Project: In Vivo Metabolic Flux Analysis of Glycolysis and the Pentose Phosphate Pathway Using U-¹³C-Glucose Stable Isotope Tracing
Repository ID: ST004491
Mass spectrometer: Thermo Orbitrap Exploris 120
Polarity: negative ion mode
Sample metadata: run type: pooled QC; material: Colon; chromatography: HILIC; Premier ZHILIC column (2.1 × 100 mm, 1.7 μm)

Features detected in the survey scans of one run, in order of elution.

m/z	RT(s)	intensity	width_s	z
76.312	23	6.3e5	4	-
70.312	23	6.2e5	3	-
81.809	23	5.6e5	3	-
451.283	23	1.8e6	2	-
434.237	23	1.5e6	3	-
433.272	23	1.4e6	3	-
260.246	23	1.2e6	2	-
436.292	23	1.2e6	3	-
296.268	23	9.9e5	4	-
311.259	23	9.6e5	4	-
559.472	23	8.3e5	5	-
386.237	23	1.8e6	3	-
165.041	23	1.3e6	2	-
519.320	23	1.3e6	2	-
844.605	23	1.2e6	4	-
363.252	23	1.2e6	5	-
299.202	23	9.8e5	3	-
300.026	24	8.5e5	1	-
270.252	24	7.9e5	4	-
607.472	24	6.3e5	4	-
307.192	24	2.0e6	2	-
116.929	24	1.1e6	3	-
606.946	24	7.7e5	3	-
379.226	24	7.2e5	5	-
361.236	24	1.5e6	2	-
268.236	24	1.3e6	4	-
337.236	24	1.1e6	4	-
557.456	24	1.1e6	3	-
323.259	24	1.0e6	2	-
347.259	24	9.8e5	4	-
517.304	24	7.8e5	3	-
345.243	24	7.7e5	2	-
387.252	24	5.9e5	2	-
313.275	24	9.9e5	2	-
239.202	24	8.6e5	2	-
385.236	24	8.5e5	3	-
447.252	24	8.2e5	2	-
438.307	24	6.3e5	2	-
845.610	24	6.1e5	2	-
491.289	24	5.9e5	2	-
320.231	25	1.3e6	3	-
135.045	25	9.2e5	2	-
144.046	25	1.4e6	1	-
303.222	25	8.4e5	1	-
239.129	25	8.0e5	1	-
377.210	25	6.1e5	2	-
213.186	25	1.5e6	2	-
195.139	25	1.1e6	2	-
556.305	25	8.4e5	4	-
270.135	25	7.5e5	3	-
317.212	25	6.9e5	2	-
608.357	25	4.2e5	2	-
377.070	26	1.6e6	1	-
293.212	26	1.2e6	3	1
285.244	26	9.7e5	3	-
343.228	26	8.9e5	4	-
508.304	26	8.6e5	4	-
464.278	26	5.4e5	6	-
211.170	26	4.9e5	2	-
504.263	26	4.8e5	2	-
813.547	26	4.5e5	3	-
630.341	26	1.0e6	3	-
277.181	26	7.5e5	1	-
632.357	26	3.2e5	2	-
219.060	26	2.5e5	1	-
249.153	26	1.4e6	2	-
225.072	26	1.0e6	2	-
283.228	26	5.2e5	2	-
255.197	26	5.1e5	3	-
277.144	26	4.5e5	3	-
135.895	26	2.5e5	5	-
761.581	26	1.1e6	5	1
138.020	26	8.6e5	1	-
596.357	26	3.2e5	2	-
606.341	26	2.8e5	4	-
281.212	27	1.3e6	3	-
507.292	27	6.7e5	4	-
270.216	27	5.9e5	4	-
802.597	27	4.7e5	3	1
826.596	27	4.6e5	3	-
530.278	27	4.2e5	3	-
638.440	27	3.9e5	2	-
634.409	27	3.4e5	5	-
532.304	27	2.7e5	3	-
185.155	27	1.3e6	2	-
197.155	27	1.1e6	2	-
311.223	27	1.1e6	2	-
553.276	27	8.5e5	4	-
636.424	27	6.1e5	5	1
804.613	27	4.9e5	2	-
229.181	27	3.9e5	2	-
249.149	27	3.7e5	4	-
363.240	27	3.1e5	4	-
531.292	27	3.1e5	4	-
447.348	27	3.0e5	2	-
360.299	27	2.2e5	1	-
337.311	27	2.1e5	2	-
554.289	27	5.5e5	4	-
257.212	27	4.7e5	2	-
384.971	27	4.5e5	2	-
